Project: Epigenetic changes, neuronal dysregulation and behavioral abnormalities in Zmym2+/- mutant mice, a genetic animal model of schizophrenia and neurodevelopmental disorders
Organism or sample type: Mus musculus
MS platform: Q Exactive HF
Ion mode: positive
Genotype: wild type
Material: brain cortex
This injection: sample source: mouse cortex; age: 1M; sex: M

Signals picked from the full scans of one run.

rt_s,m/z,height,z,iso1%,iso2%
89,125.091,4.6e5,-,-,-
89,145.170,4.0e5,-,-,-
90,100.076,1.9e6,-,-,-
91,100.076,1.9e6,-,-,-
91,145.170,3.7e5,-,-,-
92,125.091,4.4e5,-,-,-
92,198.185,1.5e6,-,-,-
92,74.097,8.0e5,-,-,-
92,123.092,4.3e5,-,-,-
95,197.081,2.9e6,1,11,1
95,100.076,1.8e6,-,-,-
95,795.628,1.2e6,1,61,18
95,684.202,5.7e5,1,61,38
95,758.221,3.1e5,1,65,48
95,399.253,2.5e5,-,-,-
95,610.184,1.2e6,1,48,30
96,662.572,2.6e6,1,48,10
96,536.166,1.6e6,1,39,23
96,708.511,1.3e6,-,-,-
96,686.571,3.3e5,1,46,-
96,341.305,2.9e5,1,25,-
96,680.480,2.8e6,1,43,-
96,664.457,2.3e6,1,24,4
97,658.541,7.9e5,1,43,-
97,682.486,2.9e5,-,-,-
97,615.368,2.5e5,1,46,13
97,709.515,6.3e5,-,-,-
97,634.540,5.6e5,1,48,7
97,660.557,5.5e5,1,47,-
98,100.076,1.8e6,-,-,-
98,125.071,3.9e5,-,-,-
99,682.363,6.7e5,1,38,8
99,637.305,8.9e5,1,35,7
100,654.332,2.4e6,1,38,8
101,429.373,8.4e5,-,-,-
101,430.380,5.1e5,1,33,4
101,550.557,4.1e5,1,38,-
101,420.332,2.8e5,1,23,-
101,198.186,1.5e6,-,-,-
101,196.170,9.1e5,-,-,-
